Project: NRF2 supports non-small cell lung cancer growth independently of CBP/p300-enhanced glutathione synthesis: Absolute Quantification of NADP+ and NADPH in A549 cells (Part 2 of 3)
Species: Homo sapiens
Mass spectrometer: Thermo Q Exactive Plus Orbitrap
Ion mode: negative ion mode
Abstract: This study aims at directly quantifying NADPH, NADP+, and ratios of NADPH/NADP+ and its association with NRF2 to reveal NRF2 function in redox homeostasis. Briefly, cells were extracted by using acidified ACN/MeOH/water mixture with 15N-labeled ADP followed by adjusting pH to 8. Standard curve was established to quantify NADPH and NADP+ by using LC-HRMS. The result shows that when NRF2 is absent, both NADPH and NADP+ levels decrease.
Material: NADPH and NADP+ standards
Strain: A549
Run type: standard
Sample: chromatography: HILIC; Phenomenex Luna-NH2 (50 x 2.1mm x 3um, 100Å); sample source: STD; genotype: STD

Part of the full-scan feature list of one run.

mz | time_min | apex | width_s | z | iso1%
298.156 | 1.11 | 3.0e4 | 7 | - | -
209.155 | 1.11 | 2.8e4 | 18 | - | -
99.007 | 1.11 | 3.8e5 | 5 | - | -
233.978 | 1.11 | 1.4e5 | 29 | - | -
338.999 | 1.11 | 1.3e5 | 15 | - | -
253.021 | 1.11 | 5.8e4 | 18 | - | -
214.969 | 1.11 | 4.6e4 | 6 | - | -
211.065 | 1.11 | 3.9e4 | 23 | - | -
150.003 | 1.11 | 3.6e4 | 4 | - | -
172.026 | 1.11 | 3.0e4 | 15 | - | -
265.996 | 1.12 | 7.3e4 | 11 | - | -
189.008 | 1.12 | 6.5e4 | 10 | - | -
146.966 | 1.12 | 3.5e4 | 23 | - | -
217.050 | 1.12 | 3.4e4 | 6 | - | -
135.021 | 1.12 | 3.0e4 | 7 | - | -
87.045 | 1.12 | 2.8e4 | 7 | - | -
141.983 | 1.12 | 5.1e4 | 5 | - | -
150.983 | 1.12 | 5.0e4 | 9 | - | -
126.997 | 1.12 | 4.9e4 | 5 | - | -
172.137 | 1.12 | 3.6e4 | 25 | - | -
221.155 | 1.12 | 3.4e4 | 24 | - | -
175.955 | 1.12 | 2.8e4 | 6 | - | -
208.073 | 1.12 | 2.7e4 | 7 | - | -
155.002 | 1.13 | 2.0e5 | 3 | - | -
68.996 | 1.13 | 1.8e5 | 38 | - | -
254.961 | 1.13 | 1.5e5 | 16 | - | -
172.065 | 1.13 | 7.2e4 | 5 | - | -
202.977 | 1.13 | 5.7e4 | 5 | - | -
172.110 | 1.13 | 5.3e4 | 12 | - | -
216.970 | 1.13 | 4.1e4 | 5 | - | -
141.000 | 1.13 | 3.8e4 | 3 | - | -
569.981 | 1.13 | 3.3e4 | 2 | - | -
565.968 | 1.13 | 3.0e4 | 3 | - | -
217.032 | 1.13 | 2.8e4 | 5 | - | -
141.036 | 1.13 | 2.7e4 | 4 | - | -
135.972 | 1.13 | 1.1e6 | 2 | - | -
94.981 | 1.13 | 8.9e5 | 2 | - | -
136.937 | 1.13 | 5.6e5 | 25 | - | -
76.970 | 1.13 | 3.7e5 | 6 | - | -
213.150 | 1.13 | 2.8e4 | 12 | - | -
172.040 | 1.14 | 3.6e4 | 11 | - | -
232.985 | 1.14 | 2.6e4 | 6 | - | -
209.004 | 1.14 | 3.3e5 | 15 | - | -
172.105 | 1.14 | 9.0e4 | 12 | - | -
285.994 | 1.14 | 8.0e4 | 8 | - | -
176.929 | 1.14 | 6.0e4 | 21 | - | -
361.980 | 1.14 | 3.8e4 | 7 | - | -
100.946 | 1.14 | 3.1e4 | 7 | - | -
461.292 | 1.14 | 2.9e4 | 5 | - | -
154.941 | 1.15 | 5.6e4 | 5 | - | -
126.997 | 1.15 | 4.9e4 | 3 | - | -
252.970 | 1.15 | 4.0e4 | 9 | - | -
77.970 | 1.15 | 3.4e4 | 12 | - | -
318.966 | 1.15 | 3.3e4 | 7 | - | -
66.011 | 1.15 | 3.0e4 | 12 | - | -
286.974 | 1.15 | 5.2e4 | 15 | - | -
155.002 | 1.16 | 1.5e5 | 4 | - | -
251.980 | 1.16 | 4.0e4 | 9 | - | -
192.911 | 1.16 | 3.9e4 | 28 | - | -
360.977 | 1.16 | 3.8e5 | 9 | - | -
172.101 | 1.16 | 1.3e5 | 54 | - | -
61.021 | 1.16 | 6.8e4 | 3 | - | -
127.007 | 1.16 | 4.7e4 | 5 | - | -
324.983 | 1.16 | 4.2e4 | 6 | - | -
665.916 | 1.16 | 3.1e4 | 3 | - | -
172.965 | 1.16 | 3.0e4 | 5 | - | -
322.967 | 1.16 | 2.9e4 | 8 | - | -
284.991 | 1.17 | 1.0e6 | 8 | - | -
160.977 | 1.17 | 6.5e5 | 4 | - | -
141.013 | 1.17 | 1.2e5 | 2 | - | -
154.942 | 1.17 | 6.0e4 | 8 | - | -
221.046 | 1.17 | 3.1e4 | 2 | - | -
269.013 | 1.17 | 3.1e4 | 7 | - | -
169.978 | 1.18 | 1.7e5 | 22 | - | -
202.978 | 1.18 | 8.8e4 | 6 | - | -
202.980 | 1.18 | 8.1e4 | 6 | - | -
156.051 | 1.18 | 6.1e4 | 17 | - | -
126.997 | 1.18 | 5.9e4 | 5 | - | -
286.104 | 1.18 | 3.1e4 | 3 | - | -
344.999 | 1.18 | 2.8e4 | 7 | - | -
60.017 | 1.18 | 1.4e6 | 1 | - | -
242.980 | 1.18 | 5.9e4 | 8 | - | -
223.029 | 1.18 | 3.9e4 | 5 | - | -
202.997 | 1.19 | 9.0e4 | 7 | - | -
202.995 | 1.19 | 7.6e4 | 6 | - | -
60.993 | 1.19 | 5.2e4 | 4 | - | -
210.977 | 1.19 | 2.9e4 | 5 | - | -
214.146 | 1.19 | 2.9e4 | 5 | - | -
204.984 | 1.19 | 9.3e4 | 9 | - | -
172.040 | 1.19 | 2.7e4 | 15 | - | -
160.977 | 1.20 | 8.2e5 | 7 | - | -
209.155 | 1.20 | 2.8e4 | 27 | - | -
157.054 | 1.21 | 7.9e4 | 18 | - | -
223.028 | 1.22 | 2.9e4 | 8 | - | -
560.978 | 1.22 | 2.6e4 | 9 | - | -
331.000 | 1.22 | 5.3e4 | 11 | - | -
413.003 | 1.22 | 3.6e4 | 11 | - | -
606.986 | 1.22 | 2.6e4 | 7 | - | -
98.949 | 1.23 | 6.2e4 | 52 | - | -
188.963 | 1.23 | 4.9e4 | 5 | - | -
636.964 | 1.23 | 3.5e4 | 6 | - | -
214.146 | 1.23 | 3.0e4 | 4 | - | -
248.997 | 1.24 | 5.8e4 | 25 | - | -
286.081 | 1.24 | 5.2e4 | 33 | - | -
172.066 | 1.24 | 4.9e4 | 8 | - | -
188.979 | 1.24 | 3.7e4 | 4 | - | -
196.903 | 1.24 | 3.0e4 | 11 | - | -
304.142 | 1.24 | 2.7e4 | 14 | - | -
118.967 | 1.24 | 1.1e5 | 5 | - | -
478.975 | 1.24 | 4.2e4 | 9 | - | -
472.958 | 1.25 | 5.4e4 | 10 | - | -
436.964 | 1.25 | 3.7e4 | 9 | - | -
288.155 | 1.25 | 2.9e4 | 7 | - | -
406.986 | 1.25 | 5.3e4 | 31 | - | -
240.945 | 1.25 | 4.7e4 | 20 | - | -
354.961 | 1.25 | 3.6e4 | 14 | - | -
191.035 | 1.25 | 3.4e4 | 37 | - | -
488.990 | 1.25 | 3.3e4 | 4 | - | -
156.051 | 1.26 | 6.1e4 | 17 | - | -
248.987 | 1.26 | 3.4e4 | 16 | - | -
228.964 | 1.26 | 3.2e4 | 16 | - | -
150.003 | 1.26 | 3.0e4 | 6 | - | -
105.961 | 1.26 | 2.8e4 | 14 | - | -
551.323 | 1.26 | 2.6e4 | 3 | - | -
188.981 | 1.26 | 5.7e4 | 6 | - | -
154.954 | 1.26 | 4.9e4 | 14 | - | -
480.286 | 1.26 | 3.5e4 | 16 | - | -
135.971 | 1.27 | 1.4e6 | 48 | - | -
149.011 | 1.27 | 4.1e4 | 17 | - | -
425.104 | 1.27 | 3.9e4 | 6 | - | -
172.081 | 1.28 | 4.7e5 | 12 | - | -
76.970 | 1.28 | 2.1e5 | 6 | - | -
172.103 | 1.29 | 7.6e4 | 8 | - | -
176.952 | 1.29 | 3.4e4 | 12 | - | -
277.130 | 1.29 | 2.6e4 | 17 | - | -
83.025 | 1.29 | 3.3e5 | 26 | - | -
114.990 | 1.29 | 3.0e4 | 14 | - | -
172.082 | 1.30 | 4.9e5 | 7 | - | -
458.943 | 1.30 | 5.3e4 | 10 | - | -
200.129 | 1.30 | 3.2e4 | 2 | - | -
616.932 | 1.30 | 2.9e4 | 6 | - | -
155.947 | 1.30 | 6.4e5 | 2 | - | -
155.962 | 1.30 | 9.7e4 | 13 | - | -
113.989 | 1.30 | 8.1e4 | 13 | - | -
516.984 | 1.30 | 6.8e4 | 15 | - | -
181.992 | 1.30 | 6.0e4 | 22 | - | -
180.973 | 1.30 | 5.7e4 | 11 | - | -
509.312 | 1.30 | 4.7e4 | 16 | - | -
358.995 | 1.30 | 3.6e4 | 13 | - | -
444.927 | 1.30 | 3.2e4 | 11 | - | -
287.151 | 1.31 | 8.5e4 | 21 | - | -
396.972 | 1.31 | 7.2e4 | 9 | - | -
314.969 | 1.31 | 6.5e4 | 16 | - | -
188.980 | 1.31 | 5.4e4 | 8 | - | -
483.297 | 1.31 | 4.3e4 | 16 | - | -
133.992 | 1.31 | 4.3e4 | 35 | - | -
471.297 | 1.31 | 3.1e4 | 8 | - | -
248.984 | 1.31 | 3.0e4 | 17 | - | -
219.963 | 1.31 | 9.2e4 | 15 | - | -
176.960 | 1.31 | 6.0e4 | 11 | - | -
464.959 | 1.31 | 3.6e4 | 8 | - | -
316.984 | 1.31 | 3.4e4 | 13 | - | -
422.948 | 1.31 | 2.6e4 | 8 | - | -
146.962 | 1.32 | 3.2e5 | 10 | - | -
249.977 | 1.32 | 1.0e5 | 46 | - | -
84.991 | 1.32 | 7.8e4 | 15 | - | -
232.966 | 1.32 | 6.3e4 | 18 | - | -
539.323 | 1.32 | 4.7e4 | 24 | - | -
300.953 | 1.32 | 4.1e4 | 12 | - | -
173.995 | 1.32 | 3.8e4 | 15 | - | -
392.971 | 1.32 | 3.7e4 | 12 | - | -
513.307 | 1.32 | 3.3e4 | 7 | - | -
398.987 | 1.32 | 2.9e4 | 11 | - | -
218.963 | 1.32 | 9.7e5 | 15 | - | -
148.008 | 1.32 | 7.6e5 | 90 | - | -
257.070 | 1.32 | 3.0e5 | 14 | 1 | 7
152.978 | 1.32 | 9.6e4 | 14 | - | -
178.949 | 1.32 | 9.2e4 | 10 | - | -
220.960 | 1.32 | 7.7e4 | 13 | - | -
540.946 | 1.32 | 6.2e4 | 14 | - | -
454.270 | 1.32 | 3.4e4 | 15 | - | -
344.979 | 1.32 | 3.2e4 | 11 | - | -
302.969 | 1.32 | 3.1e4 | 6 | - | -
527.323 | 1.32 | 2.9e4 | 16 | - | -
114.934 | 1.33 | 2.7e4 | 13 | - | -
158.979 | 1.34 | 1.0e5 | 12 | - | -
128.981 | 1.34 | 4.2e4 | 12 | - | -
525.308 | 1.34 | 4.1e4 | 17 | - | -
188.963 | 1.34 | 6.2e4 | 12 | - | -
200.953 | 1.34 | 4.8e4 | 14 | - | -
248.963 | 1.34 | 3.0e4 | 8 | - | -
220.967 | 1.34 | 2.8e4 | 6 | - | -
235.084 | 1.36 | 9.9e4 | 14 | - | -
526.930 | 1.36 | 3.8e4 | 9 | - | -
150.003 | 1.36 | 3.5e4 | 8 | - | -
221.046 | 1.36 | 2.6e4 | 15 | - | -
608.933 | 1.36 | 2.6e4 | 8 | - | -
172.081 | 1.37 | 4.0e5 | 6 | - | -
242.944 | 1.37 | 2.0e5 | 10 | - | -
338.962 | 1.37 | 1.4e5 | 11 | - | -
175.959 | 1.37 | 1.3e5 | 11 | - | -
318.930 | 1.37 | 1.3e5 | 10 | - | -
420.966 | 1.37 | 7.8e4 | 9 | - | -
262.976 | 1.37 | 7.8e4 | 10 | - | -
324.947 | 1.37 | 6.6e4 | 9 | - | -
382.956 | 1.37 | 4.7e4 | 12 | - | -
334.066 | 1.37 | 4.5e4 | 8 | - | -
401.049 | 1.37 | 3.5e4 | 8 | - | -
498.315 | 1.37 | 3.5e4 | 25 | - | -
622.948 | 1.37 | 3.5e4 | 12 | - | -
296.941 | 1.37 | 3.2e4 | 8 | - | -
278.930 | 1.37 | 6.1e4 | 15 | - | -
502.969 | 1.37 | 4.1e4 | 11 | - | -
248.960 | 1.37 | 4.1e4 | 17 | - | -
60.017 | 1.39 | 5.3e5 | 3 | - | -
146.962 | 1.39 | 3.0e5 | 3 | - | -
118.967 | 1.39 | 1.3e5 | 11 | - | -
105.020 | 1.39 | 5.2e4 | 11 | - | -
256.959 | 1.39 | 6.5e5 | 13 | 1 | 6
172.994 | 1.39 | 2.6e5 | 16 | - | -
192.965 | 1.39 | 2.1e5 | 15 | - | -
164.003 | 1.39 | 6.8e4 | 58 | - | -
202.976 | 1.39 | 6.0e4 | 9 | - | -
154.954 | 1.39 | 4.5e4 | 10 | - | -
406.950 | 1.39 | 3.4e4 | 8 | - | -
400.933 | 1.39 | 3.2e4 | 9 | - | -
144.976 | 1.39 | 2.6e4 | 13 | - | -
194.989 | 1.40 | 2.0e5 | 18 | - | -
154.941 | 1.40 | 4.7e4 | 5 | - | -
332.946 | 1.40 | 2.8e5 | 13 | - | -
332.059 | 1.40 | 3.7e4 | 9 | - | -
333.062 | 1.41 | 7.8e5 | 10 | - | -
276.992 | 1.41 | 9.5e4 | 14 | - | -
137.036 | 1.41 | 7.6e4 | 10 | - | -
414.949 | 1.41 | 6.1e4 | 7 | - | -
164.970 | 1.41 | 3.1e4 | 11 | - | -
172.112 | 1.41 | 3.2e4 | 2 | - | -
496.952 | 1.41 | 2.8e4 | 7 | - | -
222.977 | 1.41 | 2.7e4 | 7 | - | -
185.972 | 1.41 | 2.7e4 | 8 | - | -
160.977 | 1.42 | 1.0e6 | 27 | 1 | 4
73.030 | 1.42 | 2.3e5 | 3 | - | -
200.129 | 1.42 | 3.6e4 | 5 | - | -
210.977 | 1.42 | 3.5e4 | 13 | - | -
270.975 | 1.42 | 9.9e5 | 7 | 1 | 8
251.980 | 1.42 | 2.7e4 | 5 | - | -
304.951 | 1.42 | 2.6e4 | 7 | - | -
346.961 | 1.43 | 4.1e5 | 8 | 1 | 11
352.978 | 1.43 | 2.0e5 | 8 | - | -
254.997 | 1.43 | 3.6e4 | 9 | - | -
61.020 | 1.43 | 3.3e4 | 3 | - | -
206.980 | 1.43 | 3.8e5 | 15 | - | -
199.007 | 1.43 | 4.0e4 | 29 | - | -
329.270 | 1.43 | 3.5e4 | 13 | - | -
205.983 | 1.43 | 3.2e4 | 10 | - | -
214.146 | 1.43 | 2.9e4 | 5 | - | -
592.971 | 1.43 | 2.9e4 | 13 | - | -
330.983 | 1.43 | 2.8e4 | 4 | - | -
187.010 | 1.44 | 3.9e5 | 69 | - | -
141.010 | 1.44 | 1.2e5 | 7 | - | -
142.975 | 1.44 | 6.3e4 | 12 | - | -
150.003 | 1.44 | 3.3e4 | 5 | - | -
221.082 | 1.44 | 2.7e4 | 2 | - | -
76.970 | 1.45 | 2.4e5 | 5 | - | -
434.981 | 1.45 | 1.1e5 | 17 | - | -
135.030 | 1.45 | 5.1e4 | 10 | - | -
60.020 | 1.45 | 3.3e4 | 1 | - | -
314.981 | 1.45 | 2.8e4 | 1 | - | -
172.040 | 1.45 | 2.7e4 | 8 | - | -
203.991 | 1.45 | 9.8e5 | 16 | 1 | 20
166.994 | 1.45 | 2.1e5 | 26 | - | -
448.997 | 1.45 | 1.8e5 | 15 | - | -
410.987 | 1.45 | 6.3e4 | 22 | - | -
554.961 | 1.45 | 6.1e4 | 12 | - | -
510.967 | 1.45 | 5.3e4 | 7 | - | -
373.010 | 1.45 | 4.3e4 | 8 | - | -
367.997 | 1.45 | 4.0e4 | 11 | - | -
415.065 | 1.45 | 3.7e4 | 9 | - | -
286.995 | 1.45 | 3.0e4 | 12 | - | -
294.179 | 1.45 | 2.6e4 | 4 | - | -
235.061 | 1.45 | 2.6e4 | 4 | - | -
155.947 | 1.46 | 6.9e5 | 5 | - | -
291.008 | 1.46 | 1.5e5 | 8 | - | -
531.000 | 1.46 | 9.7e4 | 12 | - | -
428.964 | 1.46 | 8.2e4 | 8 | - | -
630.947 | 1.46 | 4.2e4 | 17 | - | -
149.046 | 1.46 | 3.2e4 | 28 | - | -
73.030 | 1.46 | 3.7e5 | 3 | - | -
80.965 | 1.46 | 7.3e4 | 49 | - | -
613.002 | 1.46 | 3.5e4 | 6 | - | -
129.006 | 1.47 | 9.9e4 | 11 | - | -
154.942 | 1.47 | 5.1e4 | 7 | - | -
288.984 | 1.47 | 4.5e4 | 11 | - | -
209.045 | 1.47 | 3.7e4 | 34 | - | -
223.029 | 1.47 | 4.0e4 | 5 | - | -
288.909 | 1.47 | 3.8e4 | 13 | - | -
300.965 | 1.47 | 3.7e4 | 10 | - | -
450.980 | 1.47 | 2.6e4 | 5 | - | -
112.986 | 1.48 | 1.0e6 | 6 | - | -
94.981 | 1.48 | 7.8e5 | 3 | - | -
155.947 | 1.48 | 6.3e5 | 1 | - | -
155.002 | 1.48 | 1.6e5 | 2 | - | -
127.008 | 1.48 | 6.1e4 | 4 | - | -
188.011 | 1.48 | 5.6e4 | 9 | - | -
247.041 | 1.48 | 5.0e4 | 8 | - | -
118.030 | 1.48 | 3.0e4 | 9 | - | -
141.011 | 1.48 | 2.8e5 | 4 | - | -
165.041 | 1.48 | 9.5e4 | 6 | - | -
64.007 | 1.48 | 6.5e4 | 22 | - | -
172.103 | 1.48 | 4.7e4 | 11 | - | -
66.011 | 1.48 | 2.6e4 | 7 | - | -
283.264 | 1.49 | 8.7e5 | 39 | - | -
366.993 | 1.49 | 3.9e5 | 12 | - | -
285.994 | 1.49 | 1.2e5 | 12 | - | -
123.057 | 1.49 | 5.9e4 | 9 | - | -
141.030 | 1.49 | 4.1e4 | 7 | - | -
293.891 | 1.49 | 3.2e4 | 2 | - | -
450.000 | 1.49 | 2.9e4 | 13 | - | -
209.004 | 1.49 | 5.2e5 | 10 | 1 | 9
105.046 | 1.49 | 1.4e5 | 17 | - | -
269.013 | 1.49 | 5.4e4 | 11 | - | -
141.028 | 1.49 | 4.4e4 | 9 | - | -
154.954 | 1.49 | 4.2e4 | 2 | - | -
186.113 | 1.49 | 3.8e4 | 26 | - | -
141.008 | 1.50 | 7.2e4 | 10 | - | -
202.030 | 1.50 | 4.1e4 | 6 | - | -
101.061 | 1.50 | 3.0e4 | 3 | - | -
225.024 | 1.50 | 2.8e4 | 7 | - | -
143.108 | 1.51 | 3.4e4 | 32 | - | -
119.062 | 1.51 | 3.4e4 | 13 | - | -
94.981 | 1.51 | 8.2e5 | 3 | - | -
284.268 | 1.51 | 2.0e5 | 35 | - | -
195.051 | 1.51 | 1.5e5 | 10 | - | -
281.249 | 1.51 | 7.4e4 | 13 | - | -
216.978 | 1.51 | 4.8e4 | 4 | - | -
141.005 | 1.51 | 4.5e4 | 10 | - | -
324.983 | 1.51 | 4.5e4 | 16 | - | -
78.966 | 1.51 | 4.5e4 | 7 | - | -
400.969 | 1.51 | 4.0e4 | 22 | - | -
301.238 | 1.51 | 3.0e4 | 24 | - | -
203.029 | 1.51 | 3.0e4 | 7 | - | -
207.984 | 1.51 | 2.7e4 | 14 | - | -
156.050 | 1.52 | 4.7e4 | 24 | - | -
94.030 | 1.52 | 3.8e4 | 12 | - | -
164.036 | 1.52 | 2.9e4 | 3 | - | -
112.052 | 1.52 | 2.8e4 | 9 | - | -
141.012 | 1.53 | 3.1e5 | 10 | - | -
124.002 | 1.53 | 1.8e5 | 9 | - | -
96.976 | 1.53 | 1.4e5 | 13 | - | -
78.919 | 1.53 | 8.1e4 | 40 | - | -
157.054 | 1.53 | 6.9e4 | 4 | - | -
241.217 | 1.53 | 3.8e4 | 22 | - | -
272.089 | 1.53 | 3.4e4 | 27 | - | -
306.026 | 1.53 | 3.0e4 | 4 | - | -
255.233 | 1.53 | 8.5e5 | 40 | 1 | 17
76.970 | 1.53 | 3.0e5 | 6 | - | -
199.171 | 1.53 | 9.8e4 | 39 | - | -
227.201 | 1.53 | 7.5e4 | 15 | - | -
364.969 | 1.53 | 4.8e4 | 8 | - | -
216.971 | 1.53 | 3.9e4 | 6 | - | -
217.033 | 1.53 | 3.6e4 | 2 | - | -
269.248 | 1.53 | 3.1e4 | 2 | - | -
105.961 | 1.53 | 2.6e4 | 3 | - | -
93.035 | 1.53 | 2.6e4 | 6 | - | -
172.082 | 1.54 | 3.8e5 | 7 | - | -
202.979 | 1.54 | 1.1e5 | 11 | - | -
157.087 | 1.54 | 3.1e4 | 4 | - | -
62.986 | 1.54 | 3.4e4 | 10 | - | -
253.075 | 1.54 | 3.0e4 | 7 | - | -
482.972 | 1.55 | 5.8e4 | 9 | - | -
216.979 | 1.55 | 5.3e4 | 4 | - | -
193.035 | 1.55 | 3.6e4 | 5 | - | -
203.001 | 1.55 | 3.6e4 | 6 | - | -
217.027 | 1.55 | 4.4e4 | 7 | - | -
173.013 | 1.55 | 3.4e4 | 13 | - | -
404.970 | 1.56 | 4.1e4 | 18 | - | -
150.003 | 1.56 | 3.3e4 | 3 | - | -
600.970 | 1.56 | 3.3e4 | 4 | - | -
151.040 | 1.56 | 2.8e4 | 4 | - | -
248.978 | 1.56 | 6.1e4 | 2 | - | -
518.966 | 1.56 | 4.7e4 | 10 | - | -
157.994 | 1.56 | 2.7e4 | 4 | - | -
525.344 | 1.56 | 2.6e4 | 4 | - | -
155.947 | 1.57 | 6.9e5 | 5 | - | -
73.030 | 1.57 | 4.3e5 | 6 | - | -
76.970 | 1.57 | 3.3e5 | 2 | - | -
172.113 | 1.57 | 3.0e4 | 7 | - | -
77.970 | 1.57 | 2.6e4 | 6 | - | -
142.020 | 1.57 | 1.5e6 | 3 | - | -
122.023 | 1.57 | 4.2e4 | 14 | - | -
217.995 | 1.57 | 2.9e4 | 9 | - | -
137.025 | 1.58 | 3.4e4 | 35 | - | -
242.176 | 1.58 | 3.1e4 | 24 | - | -
216.979 | 1.59 | 5.6e4 | 5 | - | -
174.985 | 1.59 | 3.7e4 | 5 | - | -
240.964 | 1.59 | 2.6e4 | 5 | - | -
273.883 | 1.59 | 2.6e4 | 3 | - | -
132.982 | 1.59 | 1.1e6 | 14 | - | -
99.007 | 1.59 | 4.9e5 | 18 | - | -
486.974 | 1.59 | 1.1e5 | 17 | - | -
